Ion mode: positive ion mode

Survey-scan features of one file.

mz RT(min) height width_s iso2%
663.432 15.47 4.2e1 4 -
491.425 15.48 8.4e1 4 -
422.360 15.48 7.2e1 6 -
397.337 15.48 4.7e1 5 -
596.486 15.48 4.5e1 10 -
354.279 15.48 4.3e1 11 -
704.516 15.48 4.1e1 3 -
685.584 15.48 3.9e1 4 -
223.985 15.48 1.0e2 2 -
455.418 15.48 6.1e1 5 -
670.571 15.48 5.8e1 4 -
459.337 15.48 5.8e1 5 -
357.255 15.48 5.7e1 14 -
514.520 15.48 5.6e1 4 -
513.405 15.48 4.9e1 5 -
584.478 15.49 1.1e2 5 -
575.509 15.49 9.8e1 9 -
424.366 15.49 9.7e1 4 -
581.553 15.49 8.7e1 6 -
335.273 15.49 8.2e1 20 -
474.388 15.49 6.2e1 5 -
141.959 15.49 5.6e1 18 -
659.484 15.49 5.2e1 5 -
629.570 15.49 4.2e1 6 -
774.563 15.49 4.1e1 6 -
702.665 15.49 3.7e1 6 -
493.438 15.50 1.1e2 22 -
591.549 15.50 8.2e1 5 -
623.602 15.50 5.7e1 5 -
428.406 15.50 4.9e1 7 -
678.649 15.50 4.4e1 4 -
486.384 15.50 4.3e1 3 -
533.351 15.50 4.1e1 6 -
541.425 15.50 3.6e1 4 -
271.269 15.51 7.8e1 7 -
676.633 15.51 6.2e1 5 -
411.352 15.51 5.4e1 7 -
663.444 15.51 3.7e1 4 -
455.340 15.51 3.6e1 4 -
554.538 15.52 1.3e2 5 -
223.987 15.52 1.2e2 30 -
487.367 15.52 7.4e1 8 -
650.633 15.52 7.2e1 8 -
391.280 15.52 6.0e1 9 -
515.418 15.52 5.4e1 2 -
146.983 15.52 5.0e1 7 -
744.535 15.52 4.2e1 7 -
652.656 15.52 3.8e1 5 -
648.610 15.53 9.9e1 11 -
626.537 15.53 6.3e1 11 -
638.629 15.53 5.7e1 8 -
790.553 15.53 4.0e1 5 -
593.553 15.53 8.9e1 8 -
581.562 15.53 8.6e1 14 -
423.342 15.53 8.0e1 9 -
540.423 15.53 7.8e1 13 -
485.364 15.53 6.6e1 4 -
617.562 15.53 5.5e1 3 -
629.547 15.53 5.3e1 3 -
613.531 15.53 4.8e1 7 -
703.515 15.53 4.4e1 5 -
458.453 15.53 4.2e1 12 -
273.166 15.53 4.1e1 8 -
349.272 15.53 3.8e1 4 -
569.562 15.54 6.1e1 14 -
583.572 15.54 5.0e1 7 -
658.495 15.55 1.1e2 2 -
521.472 15.56 1.3e2 38 -
454.427 15.56 1.0e2 5 -
527.520 15.56 7.4e1 16 -
469.444 15.56 6.9e1 5 -
435.354 15.56 6.9e1 24 -
633.586 15.56 5.9e1 5 -
453.778 15.56 3.7e1 8 -
489.326 15.56 3.7e1 5 -
634.602 15.57 1.3e2 14 -
539.517 15.57 1.2e2 23 -
618.568 15.57 1.2e2 7 -
616.561 15.57 1.1e2 7 -
498.385 15.57 1.0e2 7 -
557.460 15.57 7.2e1 14 -
421.340 15.57 7.0e1 10 -
640.548 15.57 6.7e1 5 -
425.360 15.57 6.3e1 24 -
582.482 15.57 6.3e1 9 -
448.371 15.57 6.0e1 5 -
460.368 15.57 5.4e1 4 -
678.654 15.57 5.1e1 3 -
611.613 15.57 4.9e1 6 -
407.327 15.57 4.5e1 4 -
351.261 15.57 4.2e1 16 -
365.282 15.57 3.8e1 6 -
676.644 15.58 7.3e1 6 -
422.364 15.58 6.7e1 3 -
443.324 15.58 5.8e1 21 -
645.590 15.58 5.2e1 6 -
714.645 15.58 3.6e1 3 -
529.414 15.59 1.0e2 10 -
615.501 15.59 1.0e2 7 -
591.547 15.59 8.7e1 3 -
436.372 15.59 8.1e1 9 -
517.438 15.59 7.8e1 3 -
451.382 15.59 7.6e1 19 -
585.484 15.59 7.5e1 3 -
411.344 15.59 5.7e1 4 -
441.343 15.59 5.2e1 3 -
433.333 15.59 4.5e1 8 -
639.642 15.59 4.2e1 6 -
367.310 15.59 4.1e1 12 -
594.577 15.59 1.4e2 5 -
512.393 15.59 9.8e1 23 -
624.618 15.59 9.0e1 21 -
453.402 15.59 7.3e1 8 -
437.367 15.59 6.5e1 8 -
631.571 15.59 6.4e1 6 -
282.275 15.59 6.0e1 19 -
583.468 15.59 4.7e1 10 -
644.474 15.59 4.6e1 6 -
788.578 15.59 3.5e1 9 -
600.512 15.60 1.4e2 4 -
636.604 15.60 1.3e2 7 -
483.449 15.60 1.0e2 14 -
660.473 15.60 4.2e1 4 -
336.289 15.60 4.1e1 5 -
351.268 15.60 4.1e1 9 -
454.360 15.61 1.0e2 8 -
626.527 15.61 8.4e1 5 -
513.503 15.61 7.6e1 9 -
527.411 15.61 7.5e1 6 -
489.405 15.61 6.2e1 9 -
514.513 15.61 5.6e1 12 -
596.576 15.62 1.3e2 4 -
632.587 15.62 1.1e2 20 -
650.624 15.62 8.9e1 5 -
587.512 15.62 8.4e1 10 -
503.409 15.62 8.0e1 6 -
613.516 15.62 7.4e1 7 -
380.324 15.62 5.9e1 5 -
668.578 15.62 4.6e1 6 -
377.305 15.62 4.4e1 5 -
531.452 15.63 8.1e1 4 -
527.419 15.63 7.1e1 4 -
664.634 15.63 7.0e1 3 -
384.337 15.63 6.1e1 7 -
245.880 15.63 5.6e1 16 -
663.628 15.63 5.6e1 4 -
555.420 15.63 5.2e1 6 -
434.351 15.63 5.0e1 4 -
444.341 15.63 4.8e1 9 -
406.324 15.63 4.7e1 8 -
685.594 15.63 4.4e1 5 -
684.609 15.63 4.3e1 3 -
678.232 15.63 3.7e1 4 -
539.516 15.64 1.2e2 4 -
632.579 15.64 1.2e2 7 -
497.468 15.64 1.2e2 20 -
660.613 15.64 8.7e1 14 -
527.524 15.64 8.6e1 5 -
529.417 15.64 8.6e1 3 -
485.376 15.64 8.3e1 8 -
746.543 15.64 7.3e1 5 -
500.400 15.64 6.4e1 5 -
448.371 15.64 6.2e1 13 -
397.330 15.64 4.9e1 7 -
415.293 15.64 4.5e1 18 -
158.967 15.64 4.1e1 4 -
556.451 15.64 1.3e2 5 -
525.502 15.64 1.3e2 38 -
243.881 15.64 1.1e2 6 -
465.401 15.64 7.4e1 8 -
459.337 15.64 6.5e1 3 -
439.380 15.64 6.3e1 6 -
407.324 15.64 5.2e1 4 -
712.633 15.64 5.0e1 5 -
286.904 15.64 4.8e1 12 -
598.497 15.65 1.2e2 10 -
571.465 15.65 1.0e2 10 -
456.435 15.65 8.3e1 10 -
476.409 15.65 7.7e1 4 -
500.495 15.65 6.8e1 6 -
633.594 15.65 6.2e1 6 -
637.615 15.65 5.1e1 6 -
700.629 15.65 4.9e1 6 -
665.644 15.65 3.9e1 3 -
605.561 15.66 9.9e1 11 -
498.380 15.66 9.5e1 5 -
688.649 15.66 6.1e1 9 -
663.638 15.66 4.6e1 4 -
273.163 15.66 4.5e1 8 -
596.584 15.67 1.2e2 6 -
585.485 15.67 9.3e1 9 -
557.448 15.67 9.1e1 7 -
422.355 15.67 6.7e1 7 -
542.549 15.67 5.6e1 15 -
433.340 15.67 5.3e1 4 -
575.402 15.67 4.1e1 4 -
716.517 15.67 4.0e1 4 -
556.444 15.68 1.3e2 22 -
593.549 15.68 9.4e1 4 -
670.587 15.68 8.4e1 4 -
583.570 15.68 6.5e1 7 -
639.535 15.68 3.8e1 5 -
472.366 15.68 3.5e1 6 -
598.510 15.69 1.2e2 13 -
410.343 15.69 1.2e2 26 -
669.269 15.69 9.2e1 6 -
366.310 15.69 8.4e1 45 -
469.440 15.69 7.3e1 12 -
616.437 15.69 6.1e1 10 -
556.563 15.69 5.3e1 9 -
682.608 15.69 4.9e1 3 -
352.295 15.69 4.4e1 11 -
415.299 15.69 4.3e1 5 -
472.472 15.69 4.0e1 8 -
302.891 15.69 3.6e1 4 -
577.521 15.69 1.3e2 6 -
642.550 15.69 1.1e2 7 -
628.555 15.69 9.3e1 8 -
454.425 15.69 7.9e1 4 -
647.598 15.69 6.1e1 6 -
568.442 15.69 5.9e1 5 -
469.357 15.69 5.2e1 3 -
429.308 15.69 4.5e1 5 -
716.533 15.69 4.4e1 5 -
630.441 15.69 4.4e1 7 -
412.373 15.69 4.3e1 5 -
437.362 15.70 7.5e1 5 -
425.360 15.70 6.9e1 4 -
409.343 15.70 5.3e1 9 -
649.618 15.70 5.1e1 8 -
384.337 15.70 5.1e1 8 -
692.672 15.70 4.8e1 5 -
458.461 15.70 3.7e1 5 -
600.523 15.71 1.4e2 12 -
621.585 15.71 7.7e1 9 -
629.549 15.71 6.6e1 8 -
688.633 15.71 6.4e1 8 -
486.488 15.71 5.7e1 17 -
627.553 15.71 4.5e1 4 -
494.802 15.71 4.2e1 8 -
598.619 15.71 3.8e1 5 -
504.434 15.72 1.4e2 44 -
452.398 15.72 1.4e2 18 -
542.435 15.72 1.3e2 5 -
646.598 15.72 1.2e2 31 -
541.536 15.72 8.1e1 21 -
379.298 15.72 7.7e1 17 -
609.588 15.72 7.7e1 4 -
672.610 15.72 7.1e1 8 -
434.360 15.72 5.3e1 7 -
471.462 15.72 5.1e1 12 -
336.292 15.72 4.2e1 4 -
393.307 15.72 4.2e1 4 -
497.463 15.73 1.3e2 4 -
530.442 15.73 1.2e2 8 -
587.508 15.73 9.5e1 5 -
502.415 15.73 8.3e1 5 -
422.359 15.73 7.7e1 13 -
652.640 15.73 6.7e1 2 -
569.560 15.73 5.8e1 8 -
541.420 15.73 5.7e1 15 -
471.338 15.73 5.6e1 5 -
597.594 15.73 5.6e1 3 -
591.548 15.74 1.2e2 8 -
584.487 15.74 1.2e2 5 -
573.469 15.74 1.1e2 4 -
517.424 15.74 9.0e1 5 -
555.445 15.74 5.8e1 7 -
630.569 15.75 1.1e2 15 -
662.620 15.75 8.6e1 3 -
698.598 15.75 7.4e1 4 -
460.371 15.75 5.4e1 9 -
665.652 15.75 4.5e1 5 -
575.391 15.75 4.4e1 8 -
633.586 15.75 7.9e1 5 -
448.378 15.75 6.4e1 5 -
651.629 15.75 5.4e1 4 -
516.433 15.76 1.1e2 12 -
481.428 15.76 9.6e1 9 -
488.392 15.76 8.2e1 5 -
674.626 15.76 7.8e1 17 -
527.409 15.76 6.9e1 6 -
647.603 15.76 6.7e1 3 -
554.431 15.76 5.6e1 5 -
371.269 15.76 5.0e1 2 -
716.672 15.76 3.6e1 6 -
567.544 15.77 1.2e2 20 -
616.560 15.77 1.2e2 7 -
493.437 15.77 1.1e2 10 -
658.488 15.77 1.1e2 13 -
660.608 15.77 1.0e2 4 -
545.461 15.77 9.1e1 13 -
543.440 15.77 8.6e1 20 -
527.526 15.77 7.9e1 5 -
513.399 15.77 7.7e1 13 -
631.563 15.77 7.5e1 5 -
441.345 15.77 7.2e1 6 -
443.326 15.77 7.1e1 12 -
273.165 15.77 5.4e1 3 -
624.522 15.77 4.9e1 5 -
569.459 15.77 4.9e1 3 -
428.404 15.77 4.4e1 10 -
530.453 15.78 1.3e2 11 -
615.504 15.78 1.3e2 3 -
464.406 15.78 1.1e2 37 -
456.440 15.78 7.4e1 16 -
668.574 15.78 7.0e1 7 -
437.369 15.78 7.0e1 5 -
433.341 15.78 6.4e1 12 -
568.445 15.78 5.9e1 6 -
659.601 15.78 5.5e1 8 -
485.470 15.78 5.3e1 6 -
407.330 15.78 4.6e1 27 -
352.289 15.78 4.2e1 9 -
589.526 15.79 1.3e2 36 -
632.581 15.79 1.3e2 6 -
406.920 15.79 1.1e2 3 -
465.395 15.79 1.0e2 7 -
607.572 15.79 9.5e1 39 -
411.351 15.79 8.2e1 12 -
699.572 15.79 6.7e1 6 -
486.484 15.79 6.1e1 23 -
744.542 15.79 6.1e1 7 -
396.219 15.79 6.1e1 5 -
500.502 15.79 5.9e1 22 -
434.354 15.79 5.6e1 6 -
354.283 15.79 4.9e1 6 -
367.308 15.79 4.2e1 4 -
612.517 15.80 1.3e2 5 -
628.542 15.80 1.2e2 4 -
624.614 15.80 9.8e1 12 -
635.601 15.80 8.8e1 6 -
649.610 15.80 8.2e1 20 -
703.527 15.80 8.0e1 4 -
613.535 15.80 6.9e1 4 -
514.512 15.80 6.0e1 13 -
619.422 15.80 5.1e1 3 -
788.568 15.80 4.7e1 4 -
409.921 15.80 4.3e1 3 -
397.207 15.80 9.6e1 9 -
746.539 15.80 8.7e1 29 -
585.478 15.80 8.0e1 5 -
475.387 15.80 7.1e1 13 -
421.339 15.80 7.1e1 12 -
515.415 15.80 6.5e1 7 -
413.367 15.80 4.4e1 8 -
402.275 15.80 4.1e1 5 -
406.333 15.80 3.9e1 10 -
660.618 15.81 9.0e1 4 -
595.570 15.81 8.7e1 9 -
469.431 15.81 7.1e1 5 -
336.287 15.81 4.8e1 3 -
714.655 15.81 3.9e1 8 -
525.494 15.82 1.4e2 4 -
530.444 15.82 1.2e2 32 -
406.916 15.82 1.2e2 5 -
596.591 15.82 1.1e2 8 -
571.457 15.82 1.1e2 7 -
512.400 15.82 1.1e2 7 -
626.548 15.82 9.6e1 6 -
692.604 15.82 9.6e1 3 -
436.370 15.82 9.0e1 17 -
545.462 15.82 9.0e1 4 -
410.915 15.82 8.1e1 5 -
517.432 15.82 7.2e1 18 -
467.339 15.82 5.4e1 7 -
581.552 15.83 1.1e2 7 -
540.425 15.83 7.6e1 7 -
627.536 15.83 6.3e1 5 -
702.661 15.83 6.1e1 6 -
790.556 15.83 6.1e1 10 -
556.565 15.83 5.6e1 4 -
291.247 15.83 5.5e1 29 -
660.465 15.83 4.8e1 8 -
375.255 15.83 3.5e1 5 -
511.485 15.84 1.4e2 40 -
656.548 15.84 1.1e2 5 -
644.584 15.84 1.1e2 40 -
497.469 15.84 1.1e2 4 -
450.388 15.84 9.6e1 25 -
569.566 15.84 7.9e1 5 -
528.537 15.84 6.2e1 7 -
469.346 15.84 6.0e1 4 -
353.279 15.84 6.0e1 5 -
415.295 15.84 5.5e1 9 -
716.534 15.84 5.5e1 13 -
429.293 15.84 5.1e1 6 -
744.553 15.84 4.6e1 4 -
249.183 15.84 4.6e1 7 -
420.337 15.84 4.5e1 7 -
409.916 15.84 4.3e1 3 -
509.472 15.85 1.4e2 3 -
702.517 15.85 1.1e2 22 -
547.478 15.85 1.1e2 3 -
463.386 15.85 9.9e1 13 -
613.515 15.85 8.5e1 5 -
453.398 15.85 7.9e1 4 -
617.560 15.85 7.9e1 4 -
499.491 15.85 7.1e1 27 -
688.643 15.85 6.8e1 7 -
